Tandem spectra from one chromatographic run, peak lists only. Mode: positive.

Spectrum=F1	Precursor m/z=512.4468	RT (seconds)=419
#peak_mz,RelativeIntensity
71.090,76
85.106,149
89.065,662
97.107,63
99.123,58
111.124,64
117.099,58
133.094,999
134.098,94
169.205,51
177.124,486
221.154,113
239.164,75
257.263,77
283.192,70
301.292,70
327.222,231
339.312,50
495.421,264
496.422,86
509.356,105
510.378,58
$$$$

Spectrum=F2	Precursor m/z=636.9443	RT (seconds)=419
#peak_mz,RelativeIntensity
89.065,602
121.072,348
133.094,999
144.086,263
147.089,199
149.106,188
165.102,208
166.100,220
177.123,606
188.115,105
221.151,178
247.222,784
248.224,155
291.250,472
292.255,125
337.125,137
363.201,117
407.229,201
451.258,196
495.287,144
633.457,521
634.460,296
$$$$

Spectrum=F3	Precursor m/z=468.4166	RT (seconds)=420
#peak_mz,RelativeIntensity
85.105,163
89.064,671
97.107,81
99.121,55
111.124,68
133.094,999
169.206,51
177.122,365
178.129,76
195.133,52
221.154,64
239.164,141
283.192,320
353.218,61
371.230,51
419.208,59
419.275,54
437.211,49
451.389,192
465.318,112
465.815,50
466.326,90
$$$$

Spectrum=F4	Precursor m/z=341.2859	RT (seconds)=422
#peak_mz,RelativeIntensity
69.074,7
97.108,7
105.040,105
106.044,14
109.106,8
121.111,8
123.124,8
133.111,6
163.085,126
251.092,7
263.096,6
264.283,16
339.238,32
341.286,999
$$$$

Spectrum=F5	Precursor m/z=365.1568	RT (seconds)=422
#peak_mz,RelativeIntensity
95.093,39
105.037,51
147.125,30
241.231,67
243.113,88
257.122,30
277.110,41
335.180,32
359.230,30
362.751,30
363.233,30
363.283,30
365.157,999
$$$$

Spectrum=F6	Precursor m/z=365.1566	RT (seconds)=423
#peak_mz,RelativeIntensity
85.106,41
95.093,45
105.040,61
131.095,44
243.111,46
275.171,42
359.237,39
362.758,80
363.203,39
363.269,140
365.158,999
$$$$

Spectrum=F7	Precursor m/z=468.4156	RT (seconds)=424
#peak_mz,RelativeIntensity
85.106,168
89.065,598
99.123,43
107.074,48
111.123,47
131.079,47
133.094,999
134.098,65
169.205,48
177.123,368
195.131,53
213.235,66
221.153,49
239.162,110
283.191,325
353.222,61
371.231,62
419.277,51
451.389,107
465.323,142
466.326,56
466.368,59
$$$$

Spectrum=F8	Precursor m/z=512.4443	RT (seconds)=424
#peak_mz,RelativeIntensity
85.105,101
87.048,78
89.065,745
111.122,54
117.098,61
124.088,50
133.094,999
134.098,76
144.086,68
169.207,82
177.122,480
213.236,45
221.151,104
239.162,50
257.263,49
283.192,54
327.220,180
455.342,45
495.419,132
496.421,56
509.370,96
510.332,77
$$$$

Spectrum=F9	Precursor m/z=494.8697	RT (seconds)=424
#peak_mz,RelativeIntensity
71.089,186
85.106,321
87.048,131
89.065,878
133.093,999
134.097,94
144.086,222
155.018,259
165.100,127
166.101,107
177.123,625
178.127,103
221.153,129
241.230,891
242.233,126
251.093,108
289.176,144
333.210,159
371.230,98
375.222,206
419.250,114
493.336,188
$$$$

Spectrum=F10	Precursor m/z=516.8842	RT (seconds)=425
#peak_mz,RelativeIntensity
71.089,79
85.105,131
87.050,77
89.064,700
102.073,84
124.088,74
131.075,68
133.093,999
134.097,76
144.085,160
166.100,128
177.123,620
178.126,64
188.114,62
221.152,137
289.179,131
333.209,111
375.222,96
419.248,105
515.345,168
$$$$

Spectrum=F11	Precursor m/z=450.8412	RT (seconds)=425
#peak_mz,RelativeIntensity
71.090,121
85.105,277
89.065,588
95.091,115
133.093,837
144.084,241
151.083,128
166.098,125
177.121,527
207.070,98
221.154,102
233.082,119
241.230,999
242.232,213
277.113,218
289.177,145
353.223,124
371.237,113
375.224,161
428.293,192
437.265,102
449.305,350
$$$$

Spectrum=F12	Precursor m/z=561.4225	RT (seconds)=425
#peak_mz,RelativeIntensity
71.090,8
85.106,12
87.049,9
89.064,71
102.073,8
117.097,10
121.072,7
124.088,8
133.093,115
134.098,11
144.085,31
166.099,16
177.122,54
188.113,8
221.152,16
289.178,10
333.207,13
375.224,11
419.252,8
558.404,7
559.372,21
561.429,999
$$$$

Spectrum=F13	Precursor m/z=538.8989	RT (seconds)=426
#peak_mz,RelativeIntensity
71.091,87
85.106,134
89.065,616
102.073,102
117.097,67
124.088,82
131.077,62
133.094,999
144.086,189
155.108,65
166.099,133
177.122,529
188.114,68
221.151,176
241.230,568
242.234,84
289.179,78
333.208,136
375.221,89
377.234,67
419.249,74
537.366,208
$$$$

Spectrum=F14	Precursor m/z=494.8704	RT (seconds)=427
#peak_mz,RelativeIntensity
71.090,60
85.105,189
89.065,716
102.074,110
133.093,999
144.085,140
155.019,154
155.112,65
165.101,173
166.099,69
177.122,434
221.151,116
241.230,505
242.235,85
251.097,69
289.179,134
331.192,70
333.206,97
375.221,93
419.248,58
493.271,62
493.343,92
$$$$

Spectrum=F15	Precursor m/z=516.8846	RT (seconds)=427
#peak_mz,RelativeIntensity
71.089,76
85.106,165
87.049,65
89.065,644
102.074,87
117.098,62
124.088,106
133.094,999
134.097,91
144.085,188
166.100,129
177.123,527
188.115,52
221.152,145
289.177,127
331.193,54
333.209,138
375.219,66
419.248,78
515.347,149
$$$$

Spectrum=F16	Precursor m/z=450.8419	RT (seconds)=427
#peak_mz,RelativeIntensity
71.091,131
85.104,235
89.065,743
133.094,999
144.085,140
151.085,121
177.122,556
196.093,120
207.066,225
221.149,144
233.087,167
241.231,955
242.233,145
251.095,163
277.111,204
289.180,164
333.204,191
375.222,146
419.247,129
428.293,207
437.264,177
449.309,239
$$$$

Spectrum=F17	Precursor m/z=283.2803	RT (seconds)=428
#peak_mz,RelativeIntensity
69.074,350
79.059,310
81.074,513
83.054,152
83.090,741
93.075,695
95.091,574
97.070,570
97.106,654
107.092,878
109.107,494
111.087,326
111.124,168
121.108,807
125.103,280
135.125,999
139.120,347
149.141,681
153.136,265
163.158,338
177.175,161
247.257,196
$$$$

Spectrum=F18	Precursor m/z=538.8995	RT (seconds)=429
#peak_mz,RelativeIntensity
85.106,147
89.065,819
102.073,116
117.098,93
124.088,113
131.078,81
133.094,999
134.098,96
144.085,222
155.110,85
166.101,209
177.123,710
188.115,112
221.151,210
241.231,366
253.149,101
289.180,76
333.208,145
377.238,82
419.247,75
536.354,66
537.373,337
$$$$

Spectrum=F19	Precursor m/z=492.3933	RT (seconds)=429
#peak_mz,RelativeIntensity
71.090,90
85.105,107
89.065,644
102.073,102
124.089,87
133.094,999
134.097,98
144.086,233
165.101,144
166.100,118
177.123,546
221.151,160
241.231,166
289.178,120
333.207,150
375.220,91
419.251,78
481.290,76
489.395,432
490.344,249
490.398,116
490.840,95
$$$$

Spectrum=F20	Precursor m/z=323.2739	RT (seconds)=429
#peak_mz,RelativeIntensity
81.075,259
83.091,294
93.076,367
95.090,428
97.071,252
97.106,335
107.091,380
109.107,276
121.108,732
135.125,694
139.118,262
149.141,454
153.136,259
163.159,356
167.151,217
177.175,335
191.191,221
247.254,259
265.268,259
301.184,200
321.229,999
323.275,242
$$$$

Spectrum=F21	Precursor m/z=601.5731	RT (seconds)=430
#peak_mz,RelativeIntensity
125.103,74
135.125,98
139.120,122
149.141,123
153.136,125
157.131,72
163.157,109
167.153,117
171.148,71
177.174,92
181.169,97
185.164,80
195.186,83
199.181,74
213.198,73
247.256,426
248.259,88
265.268,723
266.271,169
283.279,999
284.283,212
381.116,95
$$$$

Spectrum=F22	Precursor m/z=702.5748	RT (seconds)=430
#peak_mz,RelativeIntensity
85.106,86
89.064,432
99.123,59
113.138,67
117.097,63
127.155,64
133.093,999
134.097,86
177.122,562
221.151,138
265.180,64
271.279,52
315.307,82
339.240,62
357.252,183
375.264,106
503.334,93
639.524,114
640.526,70
685.549,283
686.553,131
702.575,488
$$$$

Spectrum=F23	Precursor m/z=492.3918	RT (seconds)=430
#peak_mz,RelativeIntensity
71.090,88
85.106,142
89.064,568
102.073,113
133.093,999
134.097,115
144.085,182
166.100,83
177.122,553
178.126,62
221.152,135
241.229,105
251.094,66
289.178,119
333.208,129
375.221,116
419.248,83
472.328,64
489.394,774
490.339,163
490.394,145
490.840,70
$$$$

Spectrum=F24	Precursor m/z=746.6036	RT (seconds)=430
#peak_mz,RelativeIntensity
85.106,106
89.065,385
99.122,53
111.123,49
113.139,77
117.097,80
127.155,70
131.077,55
133.093,999
134.097,81
175.106,55
177.122,516
221.151,156
265.180,68
271.278,59
309.208,48
315.307,88
323.274,67
547.362,65
729.577,270
730.581,110
746.604,617
$$$$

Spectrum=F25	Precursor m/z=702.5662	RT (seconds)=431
#peak_mz,RelativeIntensity
71.089,51
85.105,124
87.048,55
89.063,484
99.121,61
113.137,76
117.096,65
127.154,82
133.092,999
134.095,69
177.120,522
221.148,136
265.177,56
271.275,55
315.304,70
357.247,112
375.259,60
503.327,85
639.515,58
685.539,271
686.544,124
702.566,411
$$$$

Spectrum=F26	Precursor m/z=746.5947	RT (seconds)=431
#peak_mz,RelativeIntensity
85.105,89
87.048,52
89.063,430
99.121,52
113.137,74
117.096,78
127.153,61
131.075,52
133.092,999
134.095,63
175.105,51
177.120,512
178.125,55
183.219,50
221.148,128
265.176,68
271.277,67
315.304,100
547.355,65
729.567,248
730.570,123
746.594,544
$$$$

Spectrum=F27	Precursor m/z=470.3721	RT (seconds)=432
#peak_mz,RelativeIntensity
71.088,86
85.105,232
89.063,783
102.073,141
133.092,999
134.094,90
144.085,264
166.098,118
177.120,645
221.148,160
233.079,134
251.091,113
289.176,181
331.187,95
333.203,264
357.251,123
375.214,134
397.288,133
419.245,135
467.371,109
468.318,259
468.821,98
$$$$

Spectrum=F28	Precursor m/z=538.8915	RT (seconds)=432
#peak_mz,RelativeIntensity
85.105,184
87.048,76
89.063,600
102.071,84
124.086,98
133.092,999
134.095,117
144.084,290
155.105,106
166.099,159
177.120,486
188.111,105
221.148,155
241.227,144
289.174,148
333.202,139
375.216,75
377.228,77
419.241,80
536.353,118
536.852,102
537.358,138
$$$$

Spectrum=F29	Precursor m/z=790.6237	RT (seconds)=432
#peak_mz,RelativeIntensity
85.105,88
87.047,51
89.063,425
99.121,52
113.137,82
117.096,84
127.154,77
131.076,61
133.092,999
134.095,73
175.105,61
177.120,529
183.219,70
221.148,157
227.248,58
265.177,71
271.275,76
315.304,112
591.384,60
773.595,257
774.598,131
790.623,754
$$$$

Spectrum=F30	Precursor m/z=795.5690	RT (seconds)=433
#peak_mz,RelativeIntensity
89.062,8
133.090,14
177.118,6
792.618,9
793.558,6
795.569,999
$$$$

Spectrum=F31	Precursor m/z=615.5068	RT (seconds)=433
#peak_mz,RelativeIntensity
71.087,55
85.104,139
89.062,488
99.120,47
111.120,51
113.136,72
117.095,49
127.152,62
133.090,999
134.093,61
177.118,468
178.122,44
221.146,120
265.175,49
271.272,50
315.300,79
371.240,46
415.267,169
416.272,37
597.476,294
598.479,102
615.507,69
$$$$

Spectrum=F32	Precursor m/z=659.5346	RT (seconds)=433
#peak_mz,RelativeIntensity
71.088,47
85.104,119
89.062,473
99.120,44
111.120,50
113.136,73
117.095,56
127.152,70
133.090,999
134.094,60
175.103,42
177.118,493
183.217,51
221.146,136
227.245,46
265.174,58
271.273,57
315.300,73
459.295,120
641.504,313
642.507,95
659.535,122
$$$$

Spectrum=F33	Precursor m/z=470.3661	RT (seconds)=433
#peak_mz,RelativeIntensity
71.088,96
85.103,206
89.062,735
117.094,80
133.090,999
144.082,207
166.095,86
177.119,553
221.146,160
251.090,158
277.105,116
289.171,193
296.202,107
331.180,107
333.201,222
375.214,106
377.226,91
450.299,175
450.803,87
463.272,92
468.314,162
468.817,100
$$$$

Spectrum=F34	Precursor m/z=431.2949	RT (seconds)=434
#peak_mz,RelativeIntensity
89.064,58
133.090,62
163.036,34
207.062,71
233.080,113
251.087,122
273.229,36
277.104,136
303.122,35
321.131,36
365.159,32
406.272,94
406.773,50
428.286,747
428.787,685
429.293,252
429.333,999
429.788,48
431.294,719
$$$$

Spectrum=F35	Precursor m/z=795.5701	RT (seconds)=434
#peak_mz,RelativeIntensity
89.062,6
133.090,13
177.119,6
792.618,9
795.570,999
$$$$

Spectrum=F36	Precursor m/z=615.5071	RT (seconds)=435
#peak_mz,RelativeIntensity
71.088,52
85.104,131
89.062,451
99.120,48
111.121,37
113.136,73
117.095,57
127.153,63
133.090,999
134.094,63
177.119,498
178.122,39
183.217,42
221.146,123
265.173,46
271.272,62
315.301,76
371.239,39
415.269,157
597.477,284
598.479,86
615.507,74
$$$$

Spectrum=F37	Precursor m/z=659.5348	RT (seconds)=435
#peak_mz,RelativeIntensity
71.088,46
85.104,109
89.062,476
99.120,51
111.120,48
113.136,80
117.095,68
127.152,67
133.090,999
134.094,66
177.118,536
178.121,44
183.217,64
221.146,149
227.245,42
265.173,62
271.272,77
315.300,82
459.296,121
641.505,318
642.508,91
659.534,121
$$$$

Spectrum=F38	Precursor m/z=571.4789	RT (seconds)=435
#peak_mz,RelativeIntensity
71.088,69
85.104,144
89.062,562
99.120,52
111.121,46
113.135,59
117.094,45
127.152,67
133.090,999
134.094,68
177.118,487
178.122,47
183.216,39
221.145,112
271.272,59
283.185,52
315.299,57
327.212,48
371.240,228
372.244,41
553.449,282
554.451,72
$$$$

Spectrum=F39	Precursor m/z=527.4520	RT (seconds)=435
#peak_mz,RelativeIntensity
71.088,59
85.104,163
89.062,590
99.120,55
111.120,45
113.136,78
127.152,53
133.090,999
134.094,62
177.118,441
178.121,46
195.130,37
221.146,74
239.157,55
271.272,37
283.185,88
315.300,53
327.212,274
328.216,48
494.328,46
509.422,269
510.427,80
$$$$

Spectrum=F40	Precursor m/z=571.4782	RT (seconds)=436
#peak_mz,RelativeIntensity
71.087,65
85.104,153
89.062,587
99.120,60
111.120,44
113.136,77
117.095,41
127.152,56
133.090,999
134.093,58
177.118,490
183.218,44
221.146,111
265.174,37
271.272,46
283.185,44
315.302,57
327.212,50
371.240,221
372.243,41
553.448,272
554.451,78
$$$$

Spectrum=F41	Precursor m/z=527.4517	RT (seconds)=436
#peak_mz,RelativeIntensity
71.088,77
85.104,171
89.062,574
99.120,48
111.120,36
113.136,64
117.094,42
127.152,52
133.090,999
134.094,53
177.118,445
178.122,40
183.218,36
221.145,89
239.157,55
283.184,77
315.300,53
327.212,305
328.215,42
494.329,43
509.421,245
510.426,68
$$$$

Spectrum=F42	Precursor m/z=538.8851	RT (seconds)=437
#peak_mz,RelativeIntensity
85.104,115
87.046,90
89.062,730
102.071,65
103.042,70
124.085,92
131.075,76
133.090,999
134.092,65
144.082,244
166.096,218
177.118,549
183.216,74
221.146,143
265.174,69
289.173,150
333.199,220
375.210,92
377.224,129
419.238,93
525.305,89
537.266,72
$$$$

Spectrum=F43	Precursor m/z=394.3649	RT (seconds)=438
#peak_mz,RelativeIntensity
71.088,255
85.103,310
89.062,628
99.122,69
133.089,890
134.093,91
151.100,153
163.033,57
177.118,162
195.129,999
196.134,65
244.188,65
245.165,55
337.217,126
355.228,809
356.238,139
371.195,137
373.239,588
374.238,73
377.334,176
378.343,71
392.298,56
$$$$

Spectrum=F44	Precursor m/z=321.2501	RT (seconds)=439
#peak_mz,RelativeIntensity
133.107,65
145.022,70
159.037,64
161.068,83
163.034,189
181.043,133
183.085,91
189.050,76
207.060,350
217.119,73
219.130,63
225.071,93
227.106,78
233.079,166
234.079,110
237.147,71
251.089,276
252.093,185
277.106,180
318.718,795
319.222,214
321.250,999
$$$$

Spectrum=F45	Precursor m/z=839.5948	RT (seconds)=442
#peak_mz,RelativeIntensity
89.062,11
133.089,20
177.118,9
835.642,9
836.647,10
839.596,999
$$$$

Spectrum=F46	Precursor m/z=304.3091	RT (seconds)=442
#peak_mz,RelativeIntensity
80.051,205
81.056,10
85.104,7
89.025,13
302.290,7
304.309,999
$$$$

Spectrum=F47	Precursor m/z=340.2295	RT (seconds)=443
#peak_mz,RelativeIntensity
105.037,110
161.070,101
163.033,146
163.081,91
181.044,85
183.084,117
189.049,98
205.097,103
207.059,210
225.070,48
227.111,107
233.077,144
249.123,57
251.089,348
275.200,61
277.103,219
295.116,51
318.217,152
318.714,51
321.133,141
337.212,63
340.230,999
$$$$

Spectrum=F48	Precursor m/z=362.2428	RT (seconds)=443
#peak_mz,RelativeIntensity
105.035,50
161.069,63
163.032,70
163.080,36
183.083,73
189.051,70
205.098,43
207.059,166
225.071,27
227.110,41
233.077,132
249.124,53
251.087,223
271.138,50
274.187,34
277.104,174
278.105,28
303.120,32
321.131,79
340.231,154
340.735,47
362.244,999
$$$$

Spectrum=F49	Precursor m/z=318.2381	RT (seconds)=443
#peak_mz,RelativeIntensity
105.037,160
145.021,130
149.064,250
150.068,282
161.070,377
163.033,252
181.044,216
183.084,345
189.049,324
205.098,291
207.060,999
225.072,200
227.111,280
233.078,500
251.088,987
252.094,141
259.097,113
274.190,106
275.199,104
277.105,769
296.202,266
303.124,123
$$$$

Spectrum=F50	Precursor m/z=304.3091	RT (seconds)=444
#peak_mz,RelativeIntensity
80.052,203
81.056,10
304.309,999
$$$$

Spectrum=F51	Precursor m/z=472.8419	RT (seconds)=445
#peak_mz,RelativeIntensity
73.030,94
83.088,108
85.103,92
89.062,607
102.070,145
133.090,999
144.081,124
166.095,274
177.117,562
188.107,115
221.147,135
233.076,147
251.087,157
289.171,189
333.198,287
355.224,91
375.212,105
377.224,108
450.299,215
471.250,142
$$$$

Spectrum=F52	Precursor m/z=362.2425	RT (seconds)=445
#peak_mz,RelativeIntensity
105.037,46
161.068,53
163.033,56
163.080,55
181.045,70
183.085,44
189.049,76
205.098,36
207.061,140
225.073,34
227.111,43
233.075,112
251.088,231
271.137,48
274.189,36
277.104,187
303.122,37
318.217,35
321.133,76
340.229,132
340.730,50
362.243,999
$$$$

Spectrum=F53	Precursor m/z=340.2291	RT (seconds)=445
#peak_mz,RelativeIntensity
105.036,72
139.055,34
161.071,76
163.032,71
163.081,58
181.045,44
183.083,85
189.049,54
205.097,79
207.061,187
225.069,42
227.109,45
233.077,133
249.125,81
251.088,282
277.104,217
280.272,103
298.281,168
318.214,134
318.716,42
321.129,81
340.230,999
$$$$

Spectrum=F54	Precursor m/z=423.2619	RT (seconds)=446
#peak_mz,RelativeIntensity
89.062,32
134.988,108
152.999,443
162.984,334
180.995,999
181.998,43
199.006,165
237.059,42
$$$$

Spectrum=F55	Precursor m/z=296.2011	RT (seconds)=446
#peak_mz,RelativeIntensity
95.089,56
119.005,102
139.055,151
145.021,114
148.063,46
161.070,282
163.033,322
181.043,175
183.083,195
189.050,138
205.098,213
207.060,478
208.063,46
225.070,104
233.076,372
234.080,49
251.088,581
252.095,43
274.186,76
275.192,47
277.104,293
296.202,999
$$$$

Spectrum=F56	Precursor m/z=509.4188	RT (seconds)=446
#peak_mz,RelativeIntensity
71.088,111
85.103,233
89.062,999
133.089,920
134.094,112
177.119,408
183.217,110
251.086,99
274.187,244
277.104,101
296.201,543
296.702,213
318.220,94
327.207,109
367.091,103
385.104,109
441.166,211
460.313,101
475.315,95
483.304,115
483.803,98
507.319,529
$$$$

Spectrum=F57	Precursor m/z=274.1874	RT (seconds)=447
#peak_mz,RelativeIntensity
119.005,225
126.047,153
136.935,179
139.054,220
145.021,368
148.061,222
161.069,999
163.031,634
174.950,154
181.044,554
183.084,716
189.048,422
192.963,375
207.060,978
210.973,562
225.070,345
226.968,172
228.985,863
233.077,738
251.087,953
267.038,170
274.188,825
$$$$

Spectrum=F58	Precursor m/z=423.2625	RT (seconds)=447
#peak_mz,RelativeIntensity
134.988,120
152.999,469
162.984,315
180.995,999
181.999,43
199.006,151
237.059,46
$$$$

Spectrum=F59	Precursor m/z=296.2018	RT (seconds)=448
#peak_mz,RelativeIntensity
100.993,53
119.004,82
126.047,54
139.055,125
145.021,197
148.061,145
161.069,358
163.031,353
181.044,239
183.082,285
189.049,174
205.098,386
207.060,718
208.067,57
225.070,145
233.076,444
251.088,852
252.090,72
274.188,164
277.102,466
278.107,66
296.202,999
$$$$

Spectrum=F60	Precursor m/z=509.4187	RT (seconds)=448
#peak_mz,RelativeIntensity
71.087,105
85.103,289
89.062,999
133.090,885
134.092,81
177.117,370
183.215,86
257.052,68
274.190,133
285.050,72
296.202,803
296.703,276
318.217,77
327.212,134
341.115,106
367.095,236
385.104,119
397.177,97
423.161,111
441.168,334
460.317,75
507.322,702
$$$$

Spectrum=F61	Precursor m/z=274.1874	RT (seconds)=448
#peak_mz,RelativeIntensity
139.057,269
145.021,230
148.062,231
154.946,189
161.070,768
163.033,706
174.952,183
181.043,331
183.084,593
189.049,359
192.963,429
207.060,999
210.974,620
225.071,198
226.969,165
228.986,752
233.077,541
246.996,169
251.087,716
257.053,272
267.040,172
274.187,942
$$$$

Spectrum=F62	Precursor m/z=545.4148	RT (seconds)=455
#peak_mz,RelativeIntensity
89.062,6
133.090,9
337.112,8
395.267,7
487.374,14
503.337,7
543.399,28
545.415,999
$$$$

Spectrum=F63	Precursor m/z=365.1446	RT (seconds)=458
#peak_mz,RelativeIntensity
81.073,54
131.002,46
163.032,51
181.044,76
186.136,46
189.054,59
204.146,47
207.061,145
225.068,44
251.088,86
277.104,51
319.210,58
321.234,74
324.337,131
335.201,45
337.213,117
362.240,61
362.743,253
363.265,46
365.145,999
$$$$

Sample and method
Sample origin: Homo sapiens
Instrument: impact
Clinical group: type 1 diabetes
Material: feces
Method: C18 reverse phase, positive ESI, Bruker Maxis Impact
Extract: methanol-water (1:1)
Data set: SEED Grants - - Fecal
